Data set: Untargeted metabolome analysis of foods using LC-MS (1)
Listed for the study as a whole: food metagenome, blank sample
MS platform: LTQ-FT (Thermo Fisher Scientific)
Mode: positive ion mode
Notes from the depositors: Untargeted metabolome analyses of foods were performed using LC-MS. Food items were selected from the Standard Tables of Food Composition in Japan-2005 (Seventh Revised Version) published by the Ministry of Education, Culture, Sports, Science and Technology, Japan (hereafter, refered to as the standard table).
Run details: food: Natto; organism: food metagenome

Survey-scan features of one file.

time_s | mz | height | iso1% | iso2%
1449 | 496.238 | 1.9e5 | - | -
1449 | 389.200 | 1.4e5 | - | -
1449 | 670.252 | 1.3e5 | - | -
1453 | 450.245 | 5.5e5 | - | -
1453 | 613.367 | 3.7e5 | - | -
1453 | 307.186 | 3.1e5 | 40 | -
1453 | 448.202 | 3.0e5 | - | -
1453 | 423.237 | 1.8e5 | - | -
1453 | 557.220 | 1.5e5 | - | -
1457 | 359.228 | 8.3e5 | - | -
1457 | 456.292 | 4.6e5 | - | -
1457 | 635.322 | 1.4e5 | - | -
1461 | 706.288 | 6.7e5 | 28 | -
1461 | 657.367 | 6.0e5 | - | -
1461 | 736.323 | 5.1e5 | - | -
1461 | 329.187 | 3.5e5 | - | -
1461 | 877.411 | 3.5e5 | - | -
1461 | 636.271 | 3.3e5 | - | -
1461 | 517.716 | 1.5e5 | - | -
1465 | 286.668 | 7.2e5 | - | -
1465 | 319.702 | 3.1e5 | - | -
1465 | 319.666 | 2.7e5 | - | -
1465 | 419.249 | 2.1e5 | - | -
1465 | 508.248 | 2.0e5 | - | -
1465 | 471.256 | 1.7e5 | - | -
1469 | 466.229 | 1.0e6 | 21 | -
1469 | 614.361 | 6.1e5 | - | -
1469 | 317.181 | 5.9e5 | - | -
1469 | 461.213 | 3.9e5 | - | -
1469 | 207.112 | 3.0e5 | - | -
1469 | 202.144 | 2.4e5 | - | -
1469 | 297.108 | 2.3e5 | - | -
1469 | 384.187 | 2.1e5 | - | -
1469 | 562.950 | 1.8e5 | - | -
1473 | 936.437 | 5.1e5 | 46 | -
1473 | 767.368 | 4.7e5 | - | -
1473 | 357.213 | 2.6e5 | - | -
1473 | 446.259 | 1.8e5 | - | -
1473 | 416.248 | 1.5e5 | - | -
1473 | 382.196 | 1.4e5 | - | -
1477 | 311.123 | 9.7e5 | - | -
1477 | 401.287 | 6.3e5 | - | -
1477 | 444.246 | 5.4e5 | - | -
1477 | 281.113 | 5.0e5 | - | -
1477 | 331.197 | 4.1e5 | - | -
1477 | 619.321 | 3.3e5 | - | -
1477 | 687.328 | 3.1e5 | - | -
1477 | 586.223 | 3.0e5 | - | -
1477 | 967.425 | 2.0e5 | - | -
1477 | 612.643 | 1.7e5 | - | -
1477 | 483.725 | 1.5e5 | - | -
1477 | 320.204 | 1.5e5 | - | -
1481 | 637.292 | 9.8e5 | - | -
1481 | 468.281 | 4.1e5 | - | -
1481 | 478.239 | 3.4e5 | - | -
1481 | 455.225 | 2.0e5 | - | -
1481 | 464.222 | 1.5e5 | - | -
1481 | 245.149 | 1.3e5 | - | -
1485 | 809.333 | 9.9e5 | - | -
1485 | 282.119 | 5.7e5 | - | -
1485 | 591.837 | 3.4e5 | - | -
1485 | 646.298 | 3.2e5 | - | -
1485 | 450.245 | 2.9e5 | - | -
1485 | 276.107 | 2.5e5 | - | -
1485 | 727.370 | 1.9e5 | - | -
1485 | 519.205 | 1.3e5 | - | -
1489 | 295.150 | 1.3e6 | - | -
1489 | 497.750 | 7.9e5 | - | -
1489 | 318.202 | 7.2e5 | - | -
1489 | 808.346 | 6.9e5 | - | -
1489 | 332.169 | 6.2e5 | - | -
1489 | 303.191 | 5.7e5 | - | -
1489 | 394.559 | 4.8e5 | 65 | -
1489 | 460.275 | 4.5e5 | - | -
1489 | 488.270 | 4.2e5 | - | -
1489 | 288.192 | 3.1e5 | - | -
1489 | 602.352 | 2.6e5 | - | -
1489 | 560.322 | 1.4e5 | - | -
1489 | 486.256 | 1.3e5 | - | -
1489 | 431.212 | 1.3e5 | - | -
1493 | 375.223 | 6.2e5 | - | -
1493 | 366.166 | 3.8e5 | - | -
1493 | 475.248 | 2.4e5 | - | -
1493 | 834.348 | 2.2e5 | - | -
1493 | 536.245 | 1.7e5 | - | -
1497 | 316.186 | 1.0e6 | - | -
1497 | 310.139 | 7.0e5 | - | -
1497 | 609.324 | 4.6e5 | - | -
1497 | 572.250 | 3.9e5 | - | -
1497 | 338.171 | 1.9e5 | - | -
1497 | 649.292 | 1.8e5 | - | -
1497 | 286.628 | 1.3e5 | - | -
1501 | 687.328 | 3.9e5 | - | -
1501 | 298.114 | 3.4e5 | - | -
1501 | 417.233 | 2.2e5 | - | -
1501 | 499.270 | 2.2e5 | - | -
1505 | 409.208 | 9.2e5 | 22 | -
1505 | 937.425 | 6.7e5 | 41 | -
1505 | 469.216 | 5.7e5 | 39 | -
1505 | 773.440 | 5.2e5 | - | -
1505 | 364.222 | 4.8e5 | - | -
1505 | 662.324 | 4.1e5 | - | -
1505 | 343.197 | 2.6e5 | - | -
1505 | 831.381 | 2.1e5 | - | -
1505 | 324.154 | 1.7e5 | - | -
1505 | 374.182 | 1.6e5 | - | -
1505 | 361.207 | 1.5e5 | - | -
1508 | 403.218 | 7.6e5 | - | -
1508 | 219.134 | 4.7e5 | - | -
1508 | 393.176 | 4.1e5 | - | -
1508 | 588.310 | 3.9e5 | - | -
1508 | 375.186 | 2.8e5 | - | -
1508 | 518.235 | 2.6e5 | - | -
1508 | 634.326 | 2.5e5 | - | -
1508 | 463.185 | 1.9e5 | - | -
1508 | 577.229 | 1.5e5 | - | -
1512 | 492.212 | 8.6e5 | 18 | -
1512 | 534.240 | 8.1e5 | 20 | -
1512 | 589.393 | 2.2e5 | - | -
1516 | 428.250 | 5.4e5 | - | -
1516 | 304.186 | 4.5e5 | - | -
1516 | 359.265 | 4.5e5 | - | -
1516 | 231.170 | 4.4e5 | - | -
1516 | 498.772 | 4.2e5 | - | -
1516 | 454.193 | 3.8e5 | - | -
1516 | 368.145 | 3.5e5 | - | -
1516 | 422.219 | 3.4e5 | 31 | -
1516 | 373.244 | 2.3e5 | - | -
1516 | 843.432 | 2.3e5 | - | -
1516 | 367.159 | 1.3e5 | - | -
1520 | 589.293 | 1.1e6 | - | -
1520 | 295.150 | 6.3e5 | - | -
1520 | 397.171 | 4.9e5 | - | -
1520 | 361.171 | 4.0e5 | - | -
1520 | 366.213 | 3.1e5 | - | -
1520 | 340.150 | 3.0e5 | - | -
1520 | 418.238 | 2.5e5 | - | -
1520 | 345.213 | 2.4e5 | - | -
1520 | 419.213 | 2.3e5 | - | -
1520 | 425.166 | 2.2e5 | - | -
1520 | 560.256 | 2.1e5 | - | -
1520 | 432.188 | 2.1e5 | - | -
1520 | 432.245 | 2.0e5 | - | -
1520 | 398.158 | 1.4e5 | - | -
1524 | 678.274 | 3.8e5 | 30 | -
1524 | 274.175 | 3.8e5 | - | -
1524 | 336.155 | 3.1e5 | - | -
1524 | 290.170 | 2.4e5 | - | -
1524 | 374.211 | 2.0e5 | - | -
1524 | 576.288 | 1.6e5 | - | -
1528 | 403.894 | 6.0e5 | 60 | -
1528 | 552.276 | 4.8e5 | - | -
1528 | 318.165 | 2.8e5 | - | -
1528 | 286.175 | 2.3e5 | - | -
1528 | 460.240 | 2.0e5 | - | -
1528 | 518.750 | 1.9e5 | - | -
1528 | 405.197 | 1.7e5 | - | -
1528 | 445.733 | 1.3e5 | - | -
1528 | 890.437 | 1.3e5 | - | -
1532 | 435.239 | 1.3e6 | 50 | -
1532 | 246.145 | 7.1e5 | - | -
1532 | 332.181 | 5.1e5 | - | -
1532 | 202.144 | 3.4e5 | - | -
1532 | 605.337 | 3.1e5 | 62 | -
1532 | 346.198 | 2.3e5 | - | -
1532 | 762.354 | 1.4e5 | - | -
1536 | 869.472 | 7.0e5 | - | -
1536 | 330.238 | 3.1e5 | - | -
1536 | 358.197 | 1.4e5 | - | -
1540 | 562.949 | 3.3e5 | - | -
1540 | 964.819 | 3.0e5 | - | -
1540 | 233.149 | 3.0e5 | - | -
1540 | 1127.625 | 2.5e5 | - | -
1540 | 1124.120 | 2.3e5 | - | -
1540 | 563.832 | 2.2e5 | - | -
1540 | 747.085 | 1.8e5 | - | -
1540 | 677.018 | 1.6e5 | - | -
1540 | 615.783 | 1.4e5 | - | -
1543 | 219.134 | 1.3e6 | - | -
1543 | 479.270 | 2.4e5 | - | -
1547 | 437.260 | 7.0e5 | - | -
1547 | 384.212 | 4.5e5 | - | -
1547 | 967.433 | 2.4e5 | - | -
1547 | 750.200 | 2.3e5 | - | -
1547 | 909.454 | 1.6e5 | - | -
1547 | 651.317 | 1.3e5 | - | -
1551 | 331.165 | 1.0e6 | 17 | -
1551 | 437.202 | 2.0e5 | - | -
1551 | 560.319 | 1.6e5 | - | -
1554 | 695.417 | 1.2e6 | 35 | -
1554 | 207.112 | 8.6e5 | - | -
1554 | 753.406 | 2.4e5 | - | -
1554 | 552.272 | 1.5e5 | - | -
1554 | 890.418 | 1.3e5 | - | -
1557 | 659.371 | 1.0e6 | 31 | -
1557 | 392.181 | 2.6e5 | - | -
1557 | 670.249 | 1.6e5 | - | -
1557 | 675.751 | 1.4e5 | - | -
1557 | 460.373 | 1.3e5 | - | -
1561 | 382.196 | 3.1e5 | - | -
